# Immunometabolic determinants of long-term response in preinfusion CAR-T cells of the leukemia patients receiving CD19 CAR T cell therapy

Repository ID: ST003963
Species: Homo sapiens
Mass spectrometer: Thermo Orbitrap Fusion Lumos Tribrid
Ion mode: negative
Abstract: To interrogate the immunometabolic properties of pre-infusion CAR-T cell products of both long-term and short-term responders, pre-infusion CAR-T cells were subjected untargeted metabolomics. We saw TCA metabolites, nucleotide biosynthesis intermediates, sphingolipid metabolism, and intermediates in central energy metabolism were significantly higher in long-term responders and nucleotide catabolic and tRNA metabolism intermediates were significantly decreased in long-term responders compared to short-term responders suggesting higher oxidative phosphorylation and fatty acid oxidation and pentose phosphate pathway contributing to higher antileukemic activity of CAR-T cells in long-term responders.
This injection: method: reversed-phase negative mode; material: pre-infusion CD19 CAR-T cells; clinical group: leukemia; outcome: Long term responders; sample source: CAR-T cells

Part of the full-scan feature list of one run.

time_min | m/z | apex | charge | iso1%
1.23 | 189.871 | 1.3e5 | - | -
1.23 | 508.014 | 1.3e5 | 1 | 41
1.23 | 243.791 | 1.1e5 | - | -
1.23 | 529.923 | 1.0e5 | - | -
1.23 | 219.846 | 9.7e4 | - | -
1.23 | 519.027 | 9.6e4 | - | -
1.23 | 256.847 | 9.2e4 | - | -
1.23 | 523.090 | 8.9e4 | - | -
1.23 | 259.817 | 7.3e4 | - | -
1.23 | 213.873 | 6.9e4 | - | -
1.23 | 529.057 | 6.9e4 | - | -
1.23 | 552.961 | 5.8e4 | - | -
1.23 | 477.085 | 5.8e4 | - | -
1.23 | 420.963 | 5.7e4 | - | -
1.23 | 611.957 | 5.5e4 | - | -
1.23 | 161.858 | 5.1e4 | - | -
1.24 | 114.934 | 3.5e5 | - | -
1.24 | 159.861 | 3.3e5 | - | -
1.24 | 161.850 | 2.9e5 | - | -
1.24 | 163.847 | 2.8e5 | - | -
1.24 | 255.823 | 1.9e5 | - | -
1.24 | 257.820 | 1.7e5 | - | -
1.24 | 126.905 | 1.5e5 | - | -
1.24 | 219.863 | 1.2e5 | - | -
1.24 | 549.957 | 1.2e5 | - | -
1.24 | 111.020 | 1.2e5 | - | -
1.24 | 165.844 | 9.9e4 | - | -
1.24 | 343.995 | 8.8e4 | - | -
1.24 | 129.868 | 7.6e4 | - | -
1.24 | 110.976 | 6.6e4 | - | -
1.24 | 535.040 | 5.7e4 | - | -
1.24 | 190.889 | 5.5e4 | - | -
1.24 | 612.962 | 5.1e4 | - | -
1.24 | 290.089 | 4.9e4 | - | -
1.25 | 202.471 | 1.7e5 | - | -
1.25 | 202.809 | 1.4e5 | - | -
1.25 | 128.878 | 7.0e4 | - | -
1.25 | 178.294 | 6.0e4 | - | -
1.27 | 658.987 | 2.3e5 | 1 | 25
1.27 | 726.034 | 8.8e4 | - | -
